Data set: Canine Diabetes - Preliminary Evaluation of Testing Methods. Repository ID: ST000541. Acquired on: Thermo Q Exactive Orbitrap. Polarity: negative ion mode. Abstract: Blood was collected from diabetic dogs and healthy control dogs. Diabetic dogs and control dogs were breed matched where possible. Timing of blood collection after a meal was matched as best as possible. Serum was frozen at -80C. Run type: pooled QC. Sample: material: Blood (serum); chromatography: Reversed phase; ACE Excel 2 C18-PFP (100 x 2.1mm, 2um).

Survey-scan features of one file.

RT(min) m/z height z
2.24 156.9753 8.2e5 -
2.24 124.9914 7.7e5 1
2.24 96.9598 5.4e5 -
2.24 96.9693 4.9e5 -
2.24 255.0178 4.2e5 -
2.24 188.9128 2.4e5 -
2.24 233.0098 2.4e5 1
2.24 133.0142 2.6e5 -
2.24 218.9457 4.9e5 1
2.26 121.0327 6.1e6 -
2.26 117.0193 3.8e5 1
2.27 88.9654 2.4e5 -
2.53 220.9393 1.3e6 -
2.75 88.9652 2.6e5 -
2.85 89.0097 2.6e5 -
3.16 89.0096 2.7e5 -
3.30 90.9920 5.5e5 -
3.38 186.0865 3.8e5 -
3.80 142.0509 9.1e5 1
4.06 88.9652 2.5e5 -
4.14 88.9653 2.4e5 -
4.30 88.9656 2.5e5 -
4.35 88.9652 2.3e5 -
4.55 88.9876 6.4e7 1
4.66 88.9654 2.4e5 -
4.68 92.0066 2.4e5 -
4.88 200.9651 2.6e6 1
4.88 228.9599 2.8e5 -
4.88 172.9404 2.3e5 -
4.88 262.9354 3.8e5 -
5.19 110.9698 1.0e6 -
5.19 306.9254 8.4e5 -
5.21 88.9652 2.6e5 -
5.23 89.0095 2.5e5 -
5.24 116.9829 5.2e6 -
5.50 88.9654 2.5e5 -
5.51 89.0098 2.7e5 -
5.58 88.9653 2.4e5 -
6.18 84.0087 3.4e5 -
6.25 103.0034 2.8e5 -
6.27 170.0918 7.3e5 1
6.27 164.0717 3.4e5 1
6.28 100.0037 1.5e6 -
6.28 72.9925 6.6e5 -
6.29 130.0145 4.5e5 -
6.29 85.0039 1.6e6 -
6.29 84.0087 4.1e5 -
6.48 88.0037 8.7e5 -
6.48 92.0066 2.4e5 -
6.88 83.0246 1.2e6 -
6.89 193.0175 8.2e5 1
6.89 147.0122 3.9e5 1
6.89 165.0227 3.4e5 1
6.89 141.0306 2.5e5 1
7.27 173.0091 3.6e6 1
7.27 111.0087 3.4e6 1
7.27 295.0491 3.2e6 1
7.27 363.0367 5.1e5 1
7.31 132.8679 6.5e5 -
7.32 134.8654 6.5e5 -
7.35 295.0491 1.9e7 1
7.35 160.8421 1.3e6 1
7.35 363.0368 9.5e5 1
7.35 164.8361 3.8e5 1
7.35 111.0083 2.6e5 1
7.35 379.0015 2.4e5 1
7.63 206.1012 1.4e7 1
7.63 274.0887 3.0e6 1
7.63 203.0827 2.4e6 1
7.63 413.2099 1.1e6 1
7.63 435.1919 7.8e5 1
7.63 336.0592 5.7e5 1
7.63 205.0952 4.5e5 -
7.63 264.0599 4.3e5 1
7.63 252.1068 3.6e5 1
7.63 410.1912 3.3e5 1
7.63 165.0192 2.6e5 1
7.63 342.0760 2.6e5 1
7.63 242.0780 2.4e5 1
7.63 497.1626 2.4e5 1
7.64 271.0699 4.8e5 1
7.64 220.9394 2.6e5 -
7.64 432.1730 2.4e5 1
7.65 87.0084 3.4e5 -
7.65 106.0409 2.5e5 -
8.11 218.1012 3.4e5 1
8.17 165.0192 4.6e5 -
8.24 111.0087 3.7e5 1
8.24 173.0091 3.0e5 1
8.24 232.1169 3.1e5 1
8.37 102.9566 4.4e5 -
8.43 323.0440 7.6e5 1
8.49 174.9560 4.9e6 1
8.49 164.9272 5.6e5 -
8.49 242.9433 5.1e5 -
8.49 180.9732 4.9e5 1
8.50 160.8421 2.2e6 1
8.50 164.8360 6.6e5 -
8.50 170.8709 3.1e5 -
8.51 232.0825 1.6e8 1
